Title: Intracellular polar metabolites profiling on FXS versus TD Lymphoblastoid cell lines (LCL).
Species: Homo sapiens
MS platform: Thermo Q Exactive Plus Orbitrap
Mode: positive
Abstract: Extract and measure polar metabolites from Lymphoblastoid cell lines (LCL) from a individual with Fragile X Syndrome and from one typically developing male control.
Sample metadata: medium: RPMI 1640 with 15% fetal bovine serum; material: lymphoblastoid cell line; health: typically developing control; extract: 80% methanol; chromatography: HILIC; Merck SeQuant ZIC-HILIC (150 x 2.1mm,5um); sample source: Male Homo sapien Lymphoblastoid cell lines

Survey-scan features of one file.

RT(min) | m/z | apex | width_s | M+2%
1.17 | 105.070 | 2.5e4 | 20 | -
1.17 | 550.629 | 2.3e4 | 16 | -
1.17 | 212.106 | 2.2e4 | 10 | -
1.19 | 119.086 | 8.4e4 | 15 | -
1.19 | 203.223 | 3.0e4 | 23 | -
1.19 | 198.149 | 2.9e4 | 22 | -
1.19 | 215.077 | 2.3e4 | 19 | -
1.21 | 153.066 | 2.4e4 | 13 | -
1.21 | 628.498 | 2.0e4 | 10 | -
1.24 | 108.058 | 3.3e4 | 42 | -
1.24 | 242.175 | 3.1e4 | 29 | -
1.26 | 145.986 | 2.6e5 | 12 | -
1.26 | 296.052 | 4.7e4 | 61 | -
1.26 | 218.108 | 3.5e4 | 16 | -
1.26 | 115.095 | 3.1e4 | 52 | -
1.26 | 228.196 | 2.8e4 | 34 | -
1.26 | 409.183 | 2.6e4 | 17 | -
1.26 | 343.340 | 2.5e4 | 9 | -
1.26 | 159.149 | 2.5e4 | 7 | -
1.26 | 229.236 | 2.3e4 | 9 | -
1.26 | 155.081 | 2.3e4 | 10 | -
1.29 | 234.918 | 7.6e4 | 39 | -
1.29 | 377.229 | 2.5e4 | 23 | -
1.29 | 190.159 | 2.5e4 | 32 | -
1.29 | 309.227 | 2.5e4 | 34 | -
1.29 | 186.944 | 2.2e4 | 16 | -
1.31 | 222.149 | 3.9e4 | 39 | -
1.31 | 304.300 | 3.1e4 | 38 | -
1.31 | 140.071 | 2.8e4 | 32 | -
1.31 | 163.087 | 2.8e4 | 17 | -
1.31 | 214.253 | 2.8e4 | 51 | -
1.31 | 86.089 | 2.7e4 | 20 | -
1.31 | 116.118 | 2.7e4 | 22 | -
1.31 | 138.128 | 2.5e4 | 17 | -
1.31 | 201.160 | 2.3e4 | 20 | -
1.34 | 169.134 | 1.7e5 | 67 | -
1.34 | 103.955 | 1.2e5 | 12 | -
1.34 | 147.984 | 1.2e5 | 12 | -
1.34 | 197.165 | 8.9e4 | 15 | -
1.34 | 104.117 | 8.1e4 | 23 | -
1.34 | 235.169 | 3.4e4 | 67 | -
1.34 | 126.103 | 3.4e4 | 76 | -
1.34 | 148.087 | 3.2e4 | 31 | -
1.34 | 284.331 | 3.2e4 | 44 | -
1.34 | 199.170 | 3.0e4 | 39 | -
1.34 | 236.164 | 2.9e4 | 42 | -
1.34 | 127.050 | 2.7e4 | 19 | -
1.34 | 125.096 | 2.4e4 | 13 | -
1.34 | 208.939 | 2.4e4 | 36 | -
1.34 | 244.098 | 2.1e4 | 15 | -
1.36 | 206.154 | 8.5e4 | 61 | -
1.36 | 157.079 | 7.1e4 | 19 | -
1.36 | 140.034 | 5.0e4 | 44 | -
1.36 | 215.089 | 4.3e4 | 28 | -
1.36 | 145.979 | 4.0e4 | 10 | -
1.36 | 185.111 | 4.0e4 | 36 | -
1.36 | 169.097 | 4.0e4 | 31 | -
1.36 | 96.064 | 3.5e4 | 63 | -
1.36 | 227.126 | 3.4e4 | 48 | -
1.36 | 165.139 | 2.7e4 | 17 | -
1.36 | 183.113 | 2.7e4 | 12 | -
1.36 | 188.107 | 2.5e4 | 23 | -
1.36 | 141.051 | 2.4e4 | 16 | -
1.38 | 222.112 | 4.5e4 | 98 | -
1.38 | 164.930 | 3.0e4 | 50 | -
1.38 | 133.086 | 2.8e4 | 26 | -
1.41 | 305.136 | 3.4e4 | 25 | -
1.41 | 197.128 | 3.1e4 | 10 | -
1.41 | 164.070 | 2.6e4 | 13 | -
1.43 | 261.121 | 4.0e4 | 63 | -
1.43 | 443.334 | 2.9e4 | 10 | -
1.46 | 112.040 | 3.2e4 | 45 | -
1.46 | 70.066 | 2.1e4 | 20 | -
1.48 | 132.081 | 3.3e4 | 15 | -
1.48 | 550.628 | 2.4e4 | 12 | -
1.51 | 178.108 | 2.5e4 | 23 | -
1.51 | 138.103 | 2.3e4 | 20 | -
1.51 | 121.101 | 2.2e4 | 16 | -
1.53 | 182.190 | 2.6e5 | 54 | -
1.53 | 238.199 | 9.9e4 | 52 | -
1.53 | 149.074 | 9.5e4 | 42 | -
1.53 | 128.144 | 5.8e4 | 105 | -
1.53 | 271.152 | 3.8e4 | 19 | -
1.53 | 151.123 | 3.5e4 | 39 | -
1.53 | 231.120 | 3.5e4 | 45 | -
1.53 | 177.106 | 3.5e4 | 13 | -
1.53 | 178.086 | 3.4e4 | 35 | -
1.53 | 159.149 | 3.4e4 | 20 | -
1.53 | 130.065 | 3.4e4 | 25 | -
1.53 | 146.060 | 3.1e4 | 22 | -
1.53 | 117.066 | 3.0e4 | 31 | -
1.53 | 104.093 | 3.0e4 | 20 | -
1.53 | 154.098 | 2.9e4 | 34 | -
1.53 | 198.113 | 2.8e4 | 9 | -
1.53 | 155.082 | 2.6e4 | 7 | -
1.53 | 369.428 | 2.5e4 | 7 | -
1.53 | 192.102 | 2.4e4 | 35 | -
1.53 | 216.123 | 2.4e4 | 20 | -
1.53 | 275.175 | 2.3e4 | 22 | -
1.53 | 201.160 | 2.1e4 | 7 | -
1.55 | 104.118 | 7.0e4 | 12 | -
1.55 | 183.102 | 3.4e4 | 13 | -
1.55 | 179.118 | 2.8e4 | 17 | -
1.55 | 198.124 | 2.7e4 | 20 | -
1.55 | 203.184 | 2.2e4 | 19 | -
1.55 | 170.065 | 2.1e4 | 7 | -
1.58 | 201.164 | 3.1e4 | 26 | -
1.58 | 203.062 | 2.9e4 | 38 | -
1.58 | 822.753 | 2.6e4 | 17 | -
1.58 | 107.086 | 2.5e4 | 25 | -
1.58 | 851.789 | 1.9e4 | 12 | -
1.60 | 280.162 | 2.9e4 | 31 | -
1.63 | 342.337 | 2.5e5 | 6 | -
1.63 | 119.086 | 9.9e4 | 22 | -
1.63 | 370.368 | 7.6e4 | 10 | -
1.63 | 274.910 | 4.3e4 | 99 | -
1.63 | 181.026 | 4.0e4 | 32 | -
1.63 | 154.086 | 3.9e4 | 31 | -
1.63 | 170.154 | 2.8e4 | 10 | -
1.63 | 153.066 | 2.5e4 | 26 | -
1.63 | 188.107 | 2.2e4 | 12 | -
1.65 | 183.194 | 5.4e4 | 26 | -
1.65 | 658.509 | 4.0e4 | 10 | -
1.65 | 259.190 | 3.8e4 | 19 | -
1.65 | 175.090 | 3.2e4 | 57 | -
1.65 | 190.123 | 3.2e4 | 29 | -
1.65 | 158.040 | 2.4e4 | 9 | -
1.65 | 181.097 | 2.3e4 | 22 | -
1.68 | 416.373 | 4.9e4 | 70 | -
1.68 | 212.033 | 3.8e4 | 84 | -
1.68 | 203.223 | 3.5e4 | 20 | -
1.68 | 89.108 | 3.3e4 | 55 | -
1.68 | 409.183 | 3.2e4 | 10 | -
1.68 | 114.111 | 2.9e4 | 20 | -
1.70 | 209.138 | 4.4e4 | 16 | -
1.70 | 104.119 | 3.8e4 | 12 | -
1.70 | 87.056 | 3.5e4 | 41 | -
1.70 | 198.128 | 3.4e4 | 61 | -
1.70 | 203.121 | 3.2e4 | 42 | -
1.70 | 250.892 | 2.7e4 | 17 | -
1.70 | 262.144 | 2.6e4 | 15 | -
1.72 | 184.181 | 2.5e4 | 6 | -
1.75 | 104.111 | 1.8e5 | 35 | -
1.75 | 342.336 | 1.5e5 | 6 | -
1.75 | 112.095 | 6.6e4 | 54 | -
1.75 | 321.131 | 4.1e4 | 10 | -
1.75 | 139.112 | 3.7e4 | 41 | -
1.75 | 172.146 | 3.1e4 | 15 | -
1.75 | 224.128 | 3.1e4 | 28 | -
1.75 | 152.082 | 3.0e4 | 44 | -
1.75 | 176.107 | 2.6e4 | 20 | -
1.77 | 284.197 | 9.1e4 | 70 | -
1.77 | 96.081 | 5.2e4 | 36 | -
1.77 | 876.800 | 4.3e4 | 17 | -
1.77 | 167.154 | 4.1e4 | 34 | -
1.77 | 257.150 | 3.6e4 | 13 | -
1.77 | 105.954 | 3.4e4 | 19 | -
1.77 | 388.254 | 2.9e4 | 13 | -
1.77 | 132.081 | 2.5e4 | 6 | -
1.77 | 377.229 | 2.4e4 | 7 | -
1.77 | 82.066 | 2.1e4 | 10 | -
1.80 | 213.123 | 3.3e4 | 42 | -
1.80 | 848.769 | 3.2e4 | 22 | -
1.82 | 520.355 | 2.1e5 | 7 | -
1.82 | 339.289 | 1.3e5 | 9 | -
1.85 | 487.297 | 2.3e5 | 9 | -
1.85 | 887.564 | 2.0e5 | 7 | -
1.85 | 577.519 | 1.9e5 | 7 | -
1.85 | 788.546 | 1.4e5 | 9 | -
1.85 | 603.535 | 1.3e5 | 9 | -
1.85 | 902.575 | 1.3e5 | 9 | -
1.85 | 492.324 | 1.2e5 | 9 | -
1.85 | 829.584 | 1.2e5 | 6 | -
1.85 | 930.605 | 7.6e4 | 6 | -
1.85 | 599.504 | 6.5e4 | 6 | -
1.85 | 890.580 | 5.0e4 | 6 | -
1.85 | 217.159 | 4.2e4 | 63 | -
1.87 | 629.550 | 2.9e5 | 9 | -
1.87 | 814.560 | 2.4e5 | 7 | -
1.87 | 625.519 | 1.8e5 | 7 | -
1.87 | 812.545 | 1.7e5 | 9 | -
1.87 | 647.459 | 1.5e5 | 9 | -
1.87 | 736.543 | 1.4e5 | 6 | -
1.87 | 682.363 | 1.0e5 | 7 | -
1.87 | 670.468 | 9.7e4 | 6 | -
1.87 | 475.297 | 9.1e4 | 6 | -
1.87 | 653.551 | 9.1e4 | 6 | -
1.87 | 880.590 | 7.7e4 | 7 | -
1.87 | 605.551 | 7.3e4 | 6 | -
1.89 | 776.558 | 3.1e5 | 14 | -
1.89 | 654.332 | 2.7e5 | 9 | -
1.89 | 774.543 | 2.6e5 | 10 | -
1.89 | 73.717 | 1.6e5 | 9 | -
1.89 | 764.523 | 1.6e5 | 9 | -
1.89 | 540.536 | 1.5e5 | 7 | -
1.89 | 740.524 | 1.4e5 | 10 | -
1.89 | 75.609 | 1.1e5 | 7 | -
1.89 | 820.584 | 8.5e4 | 6 | -
1.92 | 752.559 | 3.0e5 | 23 | -
1.92 | 84.509 | 2.3e5 | 6 | -
1.92 | 778.573 | 1.9e5 | 24 | -
1.92 | 818.605 | 1.7e5 | 17 | -
1.92 | 436.342 | 1.1e5 | 7 | -
1.92 | 128.107 | 9.3e4 | 13 | -
1.92 | 637.306 | 8.9e4 | 7 | -
1.92 | 700.572 | 8.3e4 | 6 | -
1.94 | 149.023 | 3.4e5 | 14 | -
1.94 | 173.133 | 2.8e5 | 13 | -
1.94 | 198.185 | 2.7e5 | 11 | -
1.94 | 449.149 | 1.8e5 | 10 | -
1.94 | 860.615 | 1.3e5 | 13 | -
1.94 | 209.178 | 1.2e5 | 7 | -
1.94 | 804.553 | 1.1e5 | 9 | -
1.94 | 366.373 | 1.1e5 | 6 | -
1.94 | 821.625 | 9.5e4 | 6 | -
1.94 | 858.599 | 9.3e4 | 7 | -
1.94 | 648.629 | 8.7e4 | 9 | -
1.97 | 766.574 | 3.4e5 | 16 | -
1.97 | 796.584 | 3.2e5 | 19 | -
1.97 | 191.143 | 2.8e5 | 11 | -
1.97 | 449.348 | 2.5e5 | 10 | -
1.97 | 254.211 | 2.3e5 | 20 | -
1.97 | 293.191 | 2.0e5 | 9 | -
1.97 | 754.537 | 2.0e5 | 14 | -
1.97 | 256.227 | 1.9e5 | 16 | -
1.97 | 360.274 | 1.8e5 | 10 | -
1.97 | 368.316 | 1.6e5 | 11 | -
1.97 | 272.222 | 1.6e5 | 24 | -
1.97 | 181.159 | 1.6e5 | 11 | -
1.97 | 484.190 | 1.3e5 | 9 | -
1.97 | 822.600 | 1.3e5 | 11 | -
1.97 | 89.842 | 1.0e5 | 10 | -
1.97 | 824.615 | 1.0e5 | 7 | -
1.97 | 86.952 | 9.8e4 | 9 | -
1.97 | 161.096 | 7.8e4 | 12 | -
1.99 | 444.332 | 3.6e5 | 10 | -
1.99 | 358.295 | 3.4e5 | 9 | -
1.99 | 354.337 | 3.1e5 | 10 | -
1.99 | 81.394 | 2.7e5 | 14 | -
1.99 | 796.619 | 2.5e5 | 27 | -
1.99 | 394.353 | 2.5e5 | 14 | -
1.99 | 800.615 | 2.0e5 | 29 | -
1.99 | 87.400 | 1.9e5 | 24 | -
1.99 | 163.148 | 1.7e5 | 10 | -
1.99 | 380.337 | 1.7e5 | 10 | -
1.99 | 362.217 | 1.5e5 | 19 | -
1.99 | 505.412 | 1.5e5 | 6 | -
1.99 | 84.285 | 1.3e5 | 16 | -
1.99 | 488.301 | 1.3e5 | 16 | -
1.99 | 90.066 | 1.2e5 | 19 | -
1.99 | 692.523 | 1.2e5 | 10 | -
1.99 | 81.070 | 1.1e5 | 9 | -
1.99 | 745.593 | 9.1e4 | 6 | -
1.99 | 742.537 | 9.0e4 | 10 | -
2.01 | 109.102 | 3.4e5 | 24 | -
2.01 | 237.112 | 3.3e5 | 10 | -
2.01 | 344.207 | 3.3e5 | 11 | -
2.01 | 395.242 | 3.2e5 | 10 | -
2.01 | 330.227 | 2.9e5 | 10 | -
2.01 | 309.206 | 2.7e5 | 17 | -
2.01 | 275.164 | 2.3e5 | 9 | -
2.01 | 360.238 | 2.3e5 | 16 | -
2.01 | 798.599 | 2.2e5 | 17 | -
2.01 | 246.152 | 2.1e5 | 7 | -
2.01 | 716.558 | 2.0e5 | 19 | -
2.01 | 820.621 | 2.0e5 | 19 | -
2.01 | 488.359 | 1.8e5 | 10 | -
2.01 | 84.621 | 1.8e5 | 26 | -
2.01 | 310.311 | 1.8e5 | 9 | -
2.01 | 378.212 | 1.7e5 | 6 | -
2.01 | 137.096 | 1.6e5 | 27 | -
2.01 | 342.227 | 1.5e5 | 9 | -
2.01 | 135.117 | 1.3e5 | 10 | -
2.01 | 249.185 | 1.3e5 | 10 | -
2.01 | 357.311 | 1.3e5 | 6 | -
2.01 | 133.101 | 1.1e5 | 11 | -
2.01 | 332.243 | 1.1e5 | 7 | -
2.01 | 281.248 | 1.0e5 | 9 | -
2.01 | 81.506 | 1.0e5 | 14 | -
2.01 | 227.212 | 9.6e4 | 11 | -
2.01 | 237.185 | 9.4e4 | 19 | -
2.01 | 78.504 | 9.3e4 | 14 | -
2.04 | 315.253 | 3.4e5 | 10 | -
2.04 | 369.351 | 3.3e5 | 11 | -
2.04 | 95.086 | 3.2e5 | 27 | -
2.04 | 184.073 | 3.0e5 | 19 | -
2.04 | 209.117 | 2.9e5 | 10 | -
2.04 | 401.254 | 2.6e5 | 10 | -
2.04 | 719.577 | 2.5e5 | 24 | -
2.04 | 113.060 | 2.5e5 | 16 | -
2.04 | 434.275 | 2.4e5 | 10 | -
2.04 | 371.243 | 2.4e5 | 9 | -
2.04 | 299.185 | 2.4e5 | 14 | -
2.04 | 121.101 | 2.3e5 | 19 | -
2.04 | 255.123 | 2.1e5 | 13 | -
2.04 | 253.180 | 2.0e5 | 11 | -
2.04 | 358.222 | 1.9e5 | 11 | -
2.04 | 400.233 | 1.8e5 | 7 | -
2.04 | 678.507 | 1.7e5 | 17 | -
2.04 | 360.311 | 1.7e5 | 9 | -
2.04 | 402.248 | 1.7e5 | 9 | -
2.04 | 119.049 | 1.7e5 | 13 | -
2.04 | 435.235 | 1.7e5 | 7 | -
2.04 | 372.238 | 1.6e5 | 16 | -
2.04 | 431.207 | 1.5e5 | 11 | -
2.04 | 271.190 | 1.4e5 | 7 | -
2.04 | 281.102 | 1.4e5 | 9 | -
2.04 | 430.203 | 1.4e5 | 7 | -
2.04 | 424.363 | 1.3e5 | 11 | -
2.04 | 728.522 | 1.3e5 | 9 | -
2.04 | 147.065 | 1.2e5 | 6 | -
2.04 | 87.511 | 1.0e5 | 14 | -
2.04 | 332.279 | 9.9e4 | 13 | -
2.06 | 195.138 | 3.4e5 | 13 | -
2.06 | 97.065 | 3.3e5 | 21 | -
2.06 | 281.175 | 3.1e5 | 11 | -
2.06 | 269.175 | 3.1e5 | 11 | -
2.06 | 342.337 | 2.7e5 | 24 | -
2.06 | 346.222 | 2.7e5 | 14 | -
2.06 | 418.280 | 2.4e5 | 13 | -
2.06 | 297.170 | 2.3e5 | 9 | -
2.06 | 193.159 | 2.2e5 | 27 | -
2.06 | 299.258 | 2.1e5 | 16 | -
2.06 | 692.559 | 2.1e5 | 24 | -
2.06 | 283.202 | 2.0e5 | 9 | -
2.06 | 334.186 | 2.0e5 | 10 | -
2.06 | 267.159 | 2.0e5 | 20 | -
2.06 | 369.170 | 1.9e5 | 9 | -
2.06 | 181.122 | 1.9e5 | 17 | -
2.06 | 359.236 | 1.8e5 | 7 | -
2.06 | 444.259 | 1.7e5 | 9 | -
2.06 | 399.238 | 1.7e5 | 6 | -
2.06 | 346.259 | 1.6e5 | 16 | -
2.06 | 81.618 | 1.5e5 | 24 | -
2.06 | 392.228 | 1.4e5 | 10 | -
2.06 | 293.211 | 1.4e5 | 11 | -
2.06 | 251.164 | 1.4e5 | 17 | -
2.06 | 374.253 | 1.2e5 | 11 | -
2.06 | 163.075 | 1.0e5 | 26 | -
2.08 | 720.589 | 3.3e5 | 29 | -
2.08 | 283.118 | 3.3e5 | 14 | -
2.08 | 744.590 | 2.6e5 | 19 | -
2.08 | 111.081 | 2.3e5 | 20 | -
2.08 | 139.112 | 1.9e5 | 20 | -
2.08 | 689.559 | 1.7e5 | 16 | -
2.08 | 193.122 | 1.7e5 | 27 | -
2.08 | 797.624 | 1.6e5 | 21 | -
2.08 | 369.227 | 1.4e5 | 10 | -
2.08 | 141.091 | 1.4e5 | 23 | -
2.08 | 770.604 | 1.3e5 | 24 | -
2.08 | 116.107 | 1.3e5 | 45 | -
2.08 | 153.091 | 1.3e5 | 20 | -
2.08 | 139.075 | 1.3e5 | 24 | -
2.11 | 298.186 | 3.3e5 | 9 | -
2.11 | 274.165 | 2.9e5 | 10 | -
2.11 | 383.243 | 2.7e5 | 13 | -
2.11 | 123.117 | 2.5e5 | 21 | -
2.11 | 211.169 | 2.2e5 | 30 | -
2.11 | 314.196 | 2.0e5 | 13 | -
2.11 | 167.107 | 1.8e5 | 24 | -
2.11 | 325.201 | 1.5e5 | 16 | -
2.11 | 71.051 | 1.5e5 | 6 | -
2.11 | 99.081 | 1.4e5 | 21 | -
2.11 | 309.227 | 1.4e5 | 6 | -
2.11 | 348.201 | 1.3e5 | 13 | -
2.11 | 364.233 | 1.1e5 | 17 | -
2.11 | 801.619 | 9.7e4 | 14 | -
2.11 | 87.624 | 9.2e4 | 17 | -
2.13 | 230.175 | 3.4e5 | 10 | -
2.13 | 420.201 | 3.3e5 | 13 | -
2.13 | 272.185 | 3.2e5 | 17 | -
2.13 | 205.155 | 3.2e5 | 10 | -
2.13 | 448.233 | 2.9e5 | 13 | -
2.13 | 161.129 | 2.8e5 | 9 | -
2.13 | 115.076 | 2.8e5 | 21 | -
2.13 | 701.559 | 2.6e5 | 16 | -
2.13 | 675.543 | 2.2e5 | 13 | -
2.13 | 229.144 | 2.0e5 | 13 | -
2.13 | 78.175 | 2.0e5 | 19 | -
2.13 | 99.044 | 1.9e5 | 17 | -
2.13 | 333.189 | 1.8e5 | 13 | -
2.13 | 401.160 | 1.7e5 | 11 | -
2.13 | 227.128 | 1.7e5 | 24 | -
2.13 | 327.180 | 1.7e5 | 10 | -
2.13 | 839.634 | 1.6e5 | 23 | -
2.13 | 320.207 | 1.5e5 | 14 | -
2.13 | 175.148 | 1.4e5 | 27 | -
2.13 | 342.320 | 1.4e5 | 19 | -
2.13 | 283.154 | 1.4e5 | 13 | -
2.13 | 387.237 | 1.4e5 | 7 | -
2.13 | 239.164 | 1.4e5 | 16 | -
2.13 | 262.165 | 1.4e5 | 13 | -
2.13 | 822.636 | 1.3e5 | 23 | -
2.13 | 317.268 | 1.3e5 | 6 | -
2.13 | 380.228 | 1.3e5 | 10 | -
2.13 | 334.222 | 1.0e5 | 9 | -
2.13 | 772.620 | 9.4e4 | 14 | -
2.13 | 243.207 | 9.1e4 | 16 | -
2.16 | 272.131 | 3.2e5 | 9 | -
2.16 | 315.180 | 3.0e5 | 7 | -
